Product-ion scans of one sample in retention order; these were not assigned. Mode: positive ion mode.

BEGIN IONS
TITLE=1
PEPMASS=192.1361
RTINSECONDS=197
91.0559 8
111.0809 5
113.0425 7
117.0688 5
119.0491 36
120.0517 5
121.1021 6
124.0460 5
133.1037 5
140.9547 6
143.0085 4
143.0490 6
147.0449 5
148.1136 5
149.0452 7
149.0622 6
149.9686 5
151.0077 6
151.0860 5
151.1104 5
167.9813 5
169.0872 5
170.0462 5
171.0677 5
173.0519 6
180.0386 5
185.0132 5
192.1393 100
END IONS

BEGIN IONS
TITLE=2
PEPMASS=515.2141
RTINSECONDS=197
133.0073 7
135.0779 8
137.8457 7
148.0458 8
153.1185 9
162.0955 7
179.0412 9
207.1361 7
242.0072 8
251.1865 7
260.0646 7
281.2251 13
303.2061 21
318.1241 6
319.1721 7
335.0679 7
345.1434 8
351.1410 6
371.0101 8
389.6638 8
414.2297 7
414.7768 7
415.1696 100
416.1778 27
417.1625 9
474.2694 7
513.1951 12
513.3002 7
END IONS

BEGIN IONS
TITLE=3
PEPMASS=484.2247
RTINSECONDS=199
107.0897 24
139.1105 20
199.9831 23
218.1563 23
223.0629 23
232.1607 20
233.1355 21
237.1520 20
263.1332 24
286.1171 20
291.0739 20
307.1898 25
355.8899 21
358.1915 21
360.1568 21
365.3502 20
372.2084 33
376.2037 20
389.1584 21
391.2291 22
398.1329 20
399.1719 28
418.2192 22
440.2120 26
446.1475 21
480.2655 25
481.2445 44
482.1979 100
END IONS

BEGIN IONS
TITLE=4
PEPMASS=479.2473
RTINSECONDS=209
107.9669 20
136.0453 23
175.1134 20
180.0707 21
181.0335 28
189.1183 19
190.1269 19
205.1101 20
258.1496 32
259.1635 24
260.1458 32
263.1616 20
272.1628 21
298.9124 19
317.1060 19
371.2452 19
385.2454 29
397.0535 20
397.2116 100
399.2076 41
408.8515 25
411.2093 21
418.2376 22
419.0358 26
433.2143 26
444.8074 21
445.7945 21
477.2414 26
END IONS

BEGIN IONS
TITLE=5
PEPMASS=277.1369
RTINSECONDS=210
119.0846 35
123.0131 28
128.8806 26
136.0849 30
151.0396 32
161.1392 30
163.1072 32
173.9408 38
175.0164 26
177.0892 27
183.0369 27
187.0875 26
187.1555 31
197.8947 33
198.1082 31
203.1822 27
220.0857 27
220.9990 26
223.1315 47
233.0902 27
233.2239 25
234.9658 28
235.0962 44
255.0404 27
259.1637 26
275.1588 39
275.2031 100
275.2539 27
END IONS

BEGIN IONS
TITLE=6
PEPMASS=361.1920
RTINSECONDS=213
112.0816 5
133.0619 6
135.0825 13
136.0451 5
165.0520 28
166.1227 100
167.0539 7
167.1265 14
198.0952 24
204.1159 5
205.0854 10
207.1006 14
215.1242 8
219.1005 22
245.1142 22
246.0993 58
247.0996 9
248.0933 6
277.1060 8
286.3143 5
295.1823 7
313.1936 31
314.2005 5
317.1374 12
329.1752 7
330.1595 5
343.2564 8
359.1916 5
END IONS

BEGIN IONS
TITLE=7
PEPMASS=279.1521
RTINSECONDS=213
131.0815 34
145.1059 31
149.0209 32
151.0052 28
165.0815 34
183.0367 30
185.1350 31
193.1177 100
200.9864 33
203.1012 53
213.9225 34
215.0564 36
217.1548 24
218.9383 30
221.1970 31
230.8739 38
231.0977 40
233.1537 31
236.0926 28
252.7155 32
263.1841 34
269.0805 46
270.9185 34
277.1378 46
END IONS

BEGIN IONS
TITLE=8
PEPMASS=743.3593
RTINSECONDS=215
185.0563 7
261.1536 6
285.0439 5
303.2036 7
308.1217 5
313.0710 8
364.1070 5
375.2042 7
377.2232 5
383.0714 5
383.1791 100
384.1810 20
385.1747 19
386.1780 9
415.2265 5
431.1615 5
434.2211 6
516.2640 7
549.2451 6
564.9542 7
612.0311 5
623.1453 5
628.0688 6
667.1342 6
687.0128 5
698.3380 7
699.3430 6
704.2202 6
END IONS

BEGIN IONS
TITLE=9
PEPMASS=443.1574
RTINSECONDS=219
117.0709 16
137.1222 19
148.1110 19
152.1053 40
165.1384 51
170.1239 16
250.1785 37
251.1866 24
265.0827 19
271.0953 17
285.1976 27
309.2165 46
313.1098 20
318.1735 17
328.2135 22
331.1946 100
336.2280 17
347.1835 31
368.6558 18
383.2155 16
385.2435 35
386.2464 23
397.1587 72
398.1694 26
399.1523 19
402.1364 22
404.1400 21
441.2060 28
END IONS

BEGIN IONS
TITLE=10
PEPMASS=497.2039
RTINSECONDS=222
109.1032 9
133.0624 9
152.1089 18
176.1075 9
197.0666 8
257.0370 8
270.9644 8
281.2295 11
303.2012 16
304.8604 9
317.1721 9
363.2652 18
371.1174 8
371.2234 9
376.3929 9
384.1620 8
385.1788 8
385.2441 46
386.2516 25
388.1840 10
399.1982 8
401.1490 8
415.1678 100
416.1747 28
416.9401 8
417.1706 20
425.2054 23
495.2484 9
END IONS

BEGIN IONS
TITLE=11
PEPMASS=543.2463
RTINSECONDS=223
108.0414 36
144.0482 39
189.0498 36
230.1577 34
231.0463 37
234.1212 32
250.1832 100
273.1936 48
290.1726 36
293.2137 36
303.2116 32
317.1875 37
318.2092 42
363.2570 34
379.2015 35
397.2185 69
398.2044 42
425.2003 64
426.2072 44
428.9083 32
432.2921 60
433.2982 37
447.2622 36
463.1564 37
479.9951 33
482.1298 36
508.0036 37
541.2967 71
END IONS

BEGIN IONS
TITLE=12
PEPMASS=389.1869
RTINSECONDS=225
118.0356 10
150.0620 19
151.0402 16
175.0712 19
187.0361 15
191.0691 96
192.0724 13
193.0836 53
194.0882 10
199.0733 12
205.0835 40
206.0928 10
207.0998 12
231.0996 100
232.1039 11
245.1165 70
246.1153 16
285.1444 40
304.1660 16
317.1751 11
325.1390 26
343.1527 86
344.1578 17
345.1667 34
346.1693 10
355.1918 14
356.1813 11
371.1852 11
END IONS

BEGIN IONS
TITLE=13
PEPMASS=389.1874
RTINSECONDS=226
105.0400 9
150.0626 11
166.0614 9
171.1133 9
175.0739 18
182.0471 9
185.0646 9
190.1022 13
191.0684 100
193.0848 19
199.0732 37
207.0989 20
208.1091 14
213.1227 9
215.0737 9
231.0987 39
232.0994 12
245.1160 48
261.1153 9
285.1437 12
304.1667 21
313.1488 9
325.1397 21
343.1539 71
344.1534 14
345.1690 18
346.1767 14
389.1927 9
END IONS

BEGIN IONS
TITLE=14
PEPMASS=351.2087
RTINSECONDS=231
131.0873 7
137.0975 5
147.0791 6
154.0976 5
155.1195 4
163.1083 5
165.0522 6
179.1016 7
181.0839 4
191.1028 6
193.1301 4
207.0988 48
208.1024 10
219.1361 4
220.1026 6
221.1116 7
222.1224 29
223.1257 7
227.1745 4
235.0107 4
263.1248 27
270.1576 5
277.1748 5
293.1790 6
331.1895 4
333.2011 14
349.1903 7
351.2124 100
END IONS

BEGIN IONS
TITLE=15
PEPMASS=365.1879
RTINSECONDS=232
123.0083 10
135.0787 14
153.0533 11
165.0523 96
167.0511 13
170.9998 11
177.0864 26
181.0797 10
192.1087 11
193.0813 12
195.0958 10
205.0818 100
205.1205 10
207.0995 63
208.1033 12
219.0969 12
220.1038 19
221.1143 32
247.1303 18
259.0956 26
267.1232 10
277.1048 100
278.1100 17
319.1538 11
331.1871 84
332.1909 16
333.2021 28
365.1915 32
END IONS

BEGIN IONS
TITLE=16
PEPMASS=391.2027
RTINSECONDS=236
151.0368 32
164.1032 11
191.0693 48
193.0832 72
194.0932 11
199.0750 21
205.0838 19
231.0997 16
233.1150 75
234.1200 19
245.1143 61
245.1504 11
246.1200 14
247.1272 13
278.0695 16
303.1176 44
304.1277 11
305.1337 16
327.1538 14
343.1525 22
345.1688 100
346.1708 26
355.1834 11
356.1943 12
357.2015 28
389.1894 11
389.2326 11
391.2074 65
END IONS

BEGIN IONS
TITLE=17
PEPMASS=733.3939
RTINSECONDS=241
112.9663 8
152.9854 8
205.0869 11
207.0998 10
208.0394 7
211.0646 9
229.0844 11
232.1367 7
245.1156 9
259.1057 7
283.0917 11
303.1188 17
328.0731 8
339.1897 10
345.1776 8
355.1844 14
367.2099 43
368.2122 16
371.3705 8
373.2100 9
387.1822 15
387.2159 8
389.1937 100
390.1946 16
391.2114 29
392.2147 12
427.1992 8
733.3905 10
END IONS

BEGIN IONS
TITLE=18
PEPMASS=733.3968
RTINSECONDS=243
135.0441 11
207.0626 9
229.0815 12
233.1153 9
247.1281 12
248.1262 8
263.0437 9
275.2004 8
281.2210 12
285.1479 15
304.6828 8
333.2026 9
345.1575 13
355.1791 20
357.1672 8
363.1617 10
367.2103 58
368.2130 20
369.2061 11
370.1682 8
389.1911 100
390.1976 59
391.2094 82
392.2125 37
437.1922 13
514.2126 8
528.1528 10
635.3722 10
END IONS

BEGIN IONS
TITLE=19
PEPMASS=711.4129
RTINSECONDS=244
109.0656 6
137.0941 4
167.0382 5
193.0827 5
203.1476 5
207.0979 22
211.0961 5
221.1135 10
229.0957 5
279.1217 8
280.1223 5
298.1347 4
318.2229 5
324.9473 5
326.2258 4
333.2058 22
334.2141 6
347.2797 5
350.2068 5
363.1426 5
365.1890 9
367.2088 100
368.2129 39
369.2128 12
371.1820 5
437.1989 9
495.7899 5
555.2550 4
END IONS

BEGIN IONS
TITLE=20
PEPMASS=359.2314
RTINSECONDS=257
95.0821 34
130.0807 34
135.0863 34
147.0785 36
151.1323 44
167.1181 42
184.9995 31
187.1116 31
198.1352 34
213.1138 48
221.1229 34
238.1275 34
272.1417 36
282.8940 49
285.0775 31
294.2232 34
301.1738 31
304.1516 35
308.1111 39
317.0703 39
317.2262 34
319.9867 50
326.2189 31
334.2010 33
339.2008 40
347.1353 36
357.1991 100
357.2521 39
END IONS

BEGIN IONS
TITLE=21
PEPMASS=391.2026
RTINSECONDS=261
149.0188 16
151.0380 76
158.0724 22
175.0739 26
191.0676 89
191.1139 18
193.0852 58
194.0844 17
199.0783 16
231.1012 22
233.1125 19
235.1352 15
245.1133 36
246.1182 13
247.1306 60
248.1386 13
259.1287 16
269.1561 15
279.1013 19
285.1112 16
287.1634 100
303.1213 80
304.1271 26
305.1382 27
341.1977 16
345.1692 13
357.2066 44
359.2232 21
END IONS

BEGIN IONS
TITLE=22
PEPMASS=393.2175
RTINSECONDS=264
107.9671 8
121.0607 10
123.1081 7
163.0728 12
175.0737 20
181.0849 11
191.0685 12
193.0845 100
194.0883 32
199.0739 10
231.1034 16
233.1170 9
235.1318 10
245.1148 11
247.1329 58
248.1354 9
264.1301 8
285.1090 23
288.1649 9
303.1233 35
304.1305 16
305.1346 20
358.2015 9
359.2188 10
375.2113 9
391.2116 10
391.2469 15
393.2222 42
END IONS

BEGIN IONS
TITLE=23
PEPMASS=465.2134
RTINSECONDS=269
154.1249 56
155.0901 64
171.1198 56
211.1485 51
213.0500 55
225.0560 50
242.9804 53
244.1227 59
253.1429 56
258.1434 71
264.1297 53
268.1313 53
272.1681 50
281.0726 57
297.1222 59
299.1636 56
305.1802 50
312.0051 53
317.0138 49
345.1692 64
347.6772 69
354.0374 59
363.1621 100
370.1288 51
383.2033 94
421.1465 71
463.1194 54
463.2206 67
END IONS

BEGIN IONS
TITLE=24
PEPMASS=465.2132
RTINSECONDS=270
101.0058 56
152.0858 39
155.0902 42
176.1079 36
191.0969 43
204.9848 43
229.0780 37
235.1334 36
239.0162 42
242.0382 48
255.1324 42
261.1507 38
268.1281 43
311.1691 39
339.0839 41
339.8797 40
343.1976 78
345.1990 50
349.1709 46
359.1642 42
369.9988 38
381.2042 37
383.1769 100
385.2460 37
387.3610 37
389.1533 41
419.1378 38
463.1095 38
END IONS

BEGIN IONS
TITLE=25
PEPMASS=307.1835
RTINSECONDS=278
107.0455 21
109.1053 8
144.0960 7
166.9999 7
167.0411 8
174.9949 7
178.0970 7
180.0279 7
205.1290 7
206.1289 100
207.1001 64
207.1302 14
217.0869 7
217.1261 7
219.1304 10
247.1314 51
248.1287 10
266.0864 9
267.0764 7
281.2162 7
284.0955 26
289.1755 8
290.1873 15
291.0868 8
303.0977 7
305.1403 7
305.1723 11
307.1880 61
END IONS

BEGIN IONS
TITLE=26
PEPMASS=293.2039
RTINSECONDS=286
79.0052 23
104.0590 33
109.0644 39
147.0448 24
147.0811 23
147.1221 25
149.0962 30
159.1123 42
160.1317 37
171.1224 25
175.1100 38
193.0845 95
195.1395 39
196.1512 24
201.1281 27
209.0957 24
217.1309 27
227.1707 23
235.2036 23
237.1649 49
251.1108 27
255.1689 61
273.1862 100
276.1988 28
277.1721 29
277.2008 23
291.1546 33
291.1942 68
END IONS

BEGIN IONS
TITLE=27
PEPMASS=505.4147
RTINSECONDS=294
132.0860 75
135.1158 92
181.1270 74
189.0113 81
210.0046 83
217.1013 98
236.1322 77
249.1463 83
263.1322 77
264.0726 77
270.0803 89
289.2496 89
302.2213 81
312.1033 83
315.1204 75
327.1830 85
329.1083 75
338.1056 96
347.1278 77
365.2281 94
390.7407 100
403.1602 89
409.1852 98
434.0510 91
469.4094 98
486.4920 79
493.1170 85
502.1836 75
END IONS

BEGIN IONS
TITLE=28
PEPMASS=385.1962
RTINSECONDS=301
130.0785 28
142.9790 34
158.0002 87
160.0014 24
171.0087 57
180.9825 28
181.0173 26
187.0110 26
189.9929 27
199.0384 37
214.1204 29
229.0206 44
236.0864 24
241.0878 40
242.0939 100
244.9793 25
245.1195 24
257.0847 33
274.0877 35
283.0961 94
285.0977 37
290.1848 24
297.1115 24
308.2021 24
339.0433 28
348.1783 25
353.1727 24
367.1951 42
END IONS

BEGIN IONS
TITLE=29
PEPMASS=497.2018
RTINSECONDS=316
121.0320 26
148.1111 31
165.1423 38
204.9619 26
206.0747 25
221.1438 33
244.1297 25
250.1780 26
251.1770 30
268.1889 31
290.1740 41
309.2129 27
311.0190 27
329.1411 26
332.2575 25
342.0259 28
345.2395 27
390.1314 32
397.1603 55
398.1596 30
399.1547 29
400.0295 30
400.3640 37
402.1388 100
403.1366 37
417.7492 29
425.0792 26
495.3844 26
END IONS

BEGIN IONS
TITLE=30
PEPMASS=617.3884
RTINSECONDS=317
103.9840 8
117.0019 11
126.1007 8
139.0778 9
145.0225 7
149.0915 8
168.9968 8
171.9933 7
173.0626 9
187.0321 7
188.0770 8
201.0882 8
204.0996 13
205.0841 15
217.0812 8
260.0905 7
261.0930 9
263.1134 10
293.0505 8
309.2025 13
310.2122 11
313.1723 14
314.1851 13
331.1862 100
332.1895 23
351.1563 10
405.1738 8
497.6987 9
END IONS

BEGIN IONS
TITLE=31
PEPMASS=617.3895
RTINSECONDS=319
118.0031 6
145.0228 11
159.0386 6
165.0509 6
173.0544 9
180.9768 6
187.0681 12
208.1082 11
217.0804 6
235.1288 6
245.1122 10
257.1092 12
279.1238 9
309.2068 18
310.2097 7
311.1653 6
313.1745 30
314.1638 6
331.1880 100
332.1858 33
333.2067 19
347.1399 6
375.1773 6
380.2135 5
457.2128 6
489.2574 6
490.3366 6
508.1110 6
END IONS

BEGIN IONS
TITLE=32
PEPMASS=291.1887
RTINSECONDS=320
75.9827 39
105.0703 42
110.1073 41
119.0842 41
133.1042 40
143.0867 48
161.1303 40
173.1325 78
181.0625 41
189.1287 43
195.0984 41
197.1024 39
199.1448 43
207.1381 39
210.1659 46
217.1604 45
218.1081 53
221.1521 41
229.0730 59
235.0995 40
235.1450 41
239.1050 40
255.1718 78
270.0963 39
273.9501 41
275.2074 78
289.1318 71
289.1730 100
END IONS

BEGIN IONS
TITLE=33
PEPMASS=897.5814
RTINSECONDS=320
187.0841 12
208.0849 11
211.0646 67
217.0785 22
229.0751 94
239.0937 23
241.0663 13
247.0916 16
257.1055 38
307.1582 66
308.1594 20
309.1585 13
323.1572 14
325.1665 76
326.1720 22
331.1809 21
343.1803 51
344.1815 15
383.1729 20
411.2009 14
479.2697 37
480.2707 15
507.2954 13
575.3635 15
611.3801 100
612.3824 56
613.3891 26
617.4055 18
END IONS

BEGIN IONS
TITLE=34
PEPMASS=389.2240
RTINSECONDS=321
108.9824 6
132.9703 5
149.0934 9
166.0954 10
177.1257 5
181.0759 5
187.1277 5
187.1522 5
195.1025 11
207.0998 6
208.0992 5
211.0700 6
219.0998 6
235.1293 10
249.1590 6
262.1568 5
293.1984 7
309.2026 100
310.2061 53
310.3647 5
311.2126 10
325.2808 5
343.1750 8
344.1982 5
347.9622 5
348.1888 5
350.0631 5
369.1779 6
END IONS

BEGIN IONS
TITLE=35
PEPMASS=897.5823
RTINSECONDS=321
188.0753 10
195.0706 10
199.0644 12
211.0643 61
212.0672 19
229.0746 50
243.0967 13
247.0850 31
275.1134 9
289.1645 11
307.1567 56
308.1609 14
325.1679 90
326.1707 20
331.1850 27
341.1590 12
343.1792 53
344.1816 14
383.1749 33
384.1755 16
479.2694 33
480.2738 14
575.3670 9
611.3815 100
612.3824 42
613.3914 16
615.3533 10
617.3983 13
END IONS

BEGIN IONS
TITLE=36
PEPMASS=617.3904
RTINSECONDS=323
217.0816 5
309.2042 8
313.1737 9
331.1862 100
332.1891 17
333.2012 18
334.2067 6
END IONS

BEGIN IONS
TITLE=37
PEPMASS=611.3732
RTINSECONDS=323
155.1099 9
165.0301 9
181.0519 13
199.0621 16
211.0645 100
212.0697 29
225.0797 16
227.0567 10
229.0757 93
247.0846 33
248.0916 9
258.1162 10
295.1557 9
307.1564 99
308.1657 18
309.2038 14
313.1658 12
324.1296 11
325.1693 83
326.1686 28
343.1786 55
344.1904 22
361.1578 9
383.1677 25
384.1788 9
479.2656 24
480.2678 12
609.3336 14
END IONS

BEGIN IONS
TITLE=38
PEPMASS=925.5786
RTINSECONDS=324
187.0699 7
188.0802 8
205.0787 9
217.0775 10
227.0635 10
229.0818 17
231.0943 9
245.0705 7
267.1296 6
268.1389 6
269.1159 5
313.1734 24
314.1759 9
315.1866 7
325.1640 9
331.1861 50
332.1900 11
352.1914 5
353.1676 25
354.1755 6
355.1829 6
357.1488 7
637.3555 6
639.3820 100
640.3839 34
641.3875 17
922.0125 18
924.0421 6
END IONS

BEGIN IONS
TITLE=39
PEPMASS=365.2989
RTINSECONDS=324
78.0245 13
109.1026 11
120.9967 11
123.1209 11
133.0390 12
135.0879 15
135.1189 11
155.1196 10
161.1301 18
193.0807 11
193.1976 10
195.0990 16
200.9917 13
217.1937 11
223.1279 14
229.0709 27
235.2033 23
247.0845 16
251.2036 15
309.2077 15
326.1826 11
329.2814 16
347.2948 58
348.2951 14
349.3104 49
350.3120 14
351.3007 10
365.3036 100
END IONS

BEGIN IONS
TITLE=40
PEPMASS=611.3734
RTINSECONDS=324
171.9459 11
199.0652 31
211.0629 82
212.0665 16
215.0630 13
225.0830 13
229.0742 99
230.0745 20
239.1051 11
243.0926 13
247.0855 39
257.0590 13
295.1661 15
307.1588 73
308.1586 27
309.2063 17
313.1737 15
322.2013 12
325.1687 100
326.1715 37
343.1817 62
344.1787 11
371.1747 21
383.1826 14
443.1676 11
479.2614 21
575.3472 13
609.3464 11
END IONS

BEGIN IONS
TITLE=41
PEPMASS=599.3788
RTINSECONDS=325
149.0938 8
207.0987 13
208.1024 5
291.1914 4
309.2038 100
310.2078 73
311.2096 15
313.1760 9
END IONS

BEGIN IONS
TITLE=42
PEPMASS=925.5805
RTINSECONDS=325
203.0660 9
205.0801 13
217.0828 16
229.0773 15
261.1211 9
268.1393 7
271.0503 8
293.8340 8
307.1562 13
313.1736 40
314.1794 8
331.1858 42
353.1662 39
355.1890 16
357.1476 14
371.1784 8
434.2333 7
617.3848 11
621.3641 7
633.3555 10
635.3782 13
639.2889 8
639.3827 100
640.3824 49
641.3887 20
643.3716 12
922.0062 21
923.0202 9
END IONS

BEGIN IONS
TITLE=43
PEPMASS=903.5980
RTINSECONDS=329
217.0810 11
229.0810 38
230.0828 5
313.1752 25
314.1812 9
331.1854 100
332.1888 24
617.4003 59
618.4025 29
619.4039 4
END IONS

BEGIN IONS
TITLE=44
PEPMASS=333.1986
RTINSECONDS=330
121.1041 7
133.0613 17
135.0785 12
151.0344 7
161.1085 8
173.1408 9
179.1022 7
188.0804 9
195.1008 8
204.1133 46
206.1245 16
207.0992 90
208.1016 17
213.9893 8
217.0823 17
218.0849 9
219.0529 7
228.0667 7
229.0821 100
230.0860 20
245.1505 7
247.1309 23
287.1613 34
292.2259 8
313.1755 29
315.2030 16
331.1857 13
333.2027 68
END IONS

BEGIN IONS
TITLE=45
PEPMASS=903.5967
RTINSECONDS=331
217.0834 9
229.0809 22
230.0849 5
307.1588 5
313.1736 20
314.1737 6
315.1588 5
329.1604 7
331.1857 100
332.1887 18
334.1646 4
615.3630 4
617.3969 41
618.4020 11
619.4025 6
620.4031 4
END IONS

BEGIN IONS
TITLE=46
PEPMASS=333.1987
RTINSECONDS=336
103.9835 4
135.0779 12
153.0891 4
163.0704 5
204.1126 100
205.0826 5
205.1168 10
206.1283 7
207.0992 11
217.0809 13
221.1122 4
229.0815 18
236.0995 7
245.1150 24
247.1288 7
275.1991 4
313.1775 8
315.1928 4
331.1893 8
END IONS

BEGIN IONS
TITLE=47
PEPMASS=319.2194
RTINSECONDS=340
105.0338 41
107.0547 54
118.0809 43
125.1034 46
131.0891 51
132.0929 41
140.1429 42
143.0846 44
151.1188 45
161.1389 42
167.0830 65
175.1449 69
187.1062 52
188.1149 45
201.1669 51
209.1409 57
211.0617 44
211.1542 44
229.0745 86
233.1232 44
233.1581 44
245.1587 55
274.1812 42
281.1914 55
289.2249 49
299.1969 60
308.1608 44
317.2081 100
END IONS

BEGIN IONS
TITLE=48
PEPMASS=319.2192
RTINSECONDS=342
99.0814 43
117.0664 41
131.0874 89
135.0809 62
136.0844 43
139.0750 40
145.1021 57
155.0834 39
167.0850 42
179.1073 60
182.0655 40
185.1347 58
187.1088 53
187.1576 42
189.1275 48
191.1102 39
219.1453 39
227.1415 58
229.1179 64
247.0949 40
256.1835 40
273.1842 39
281.1903 52
285.1073 41
299.2011 98
301.2122 68
317.1678 47
317.2094 100
END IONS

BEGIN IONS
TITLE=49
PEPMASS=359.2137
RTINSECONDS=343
133.0655 6
141.0657 5
155.2040 5
175.9016 7
183.0366 5
191.9782 5
218.0614 6
227.1089 5
229.1224 18
230.1282 24
247.1342 5
251.0979 6
259.1237 9
261.1890 5
265.1443 5
270.1598 9
271.1327 25
272.1281 10
275.2153 5
277.1785 5
281.1892 7
282.9040 5
284.2178 5
311.1629 8
340.1216 5
343.2377 7
357.2022 15
359.2181 100
END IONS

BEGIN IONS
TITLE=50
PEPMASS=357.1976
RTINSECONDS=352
107.0483 7
116.1143 8
117.0707 11
131.0881 8
135.0023 9
135.1300 7
150.0647 9
171.0830 9
179.0687 11
185.0533 9
189.0904 11
190.1035 12
191.0685 20
202.1077 9
207.1012 7
213.1254 17
231.0989 100
232.1028 8
259.1308 12
261.2401 8
271.1276 17
287.0970 8
291.2329 9
293.1994 8
337.1826 8
339.1888 9
340.1929 9
354.2950 9
END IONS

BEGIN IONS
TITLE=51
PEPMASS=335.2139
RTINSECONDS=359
135.0788 44
164.0829 7
165.0532 37
165.0890 8
166.0606 5
168.1411 5
175.1147 7
192.0969 6
205.0885 11
205.1241 7
206.1293 100
207.1315 19
215.1401 5
223.1317 6
227.1538 5
234.1633 7
235.1299 5
237.0536 5
238.1183 7
247.1321 5
257.1852 5
266.2310 5
277.2175 11
289.1830 5
318.2110 7
333.1480 6
333.2005 23
333.2621 5
END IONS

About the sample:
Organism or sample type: Cyanobacteria
MS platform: maXis
Preparation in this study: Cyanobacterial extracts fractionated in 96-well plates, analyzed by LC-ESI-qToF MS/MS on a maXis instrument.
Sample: method: LC-ESI-qToF MS/MS, maXis
Data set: Cyanobacteria
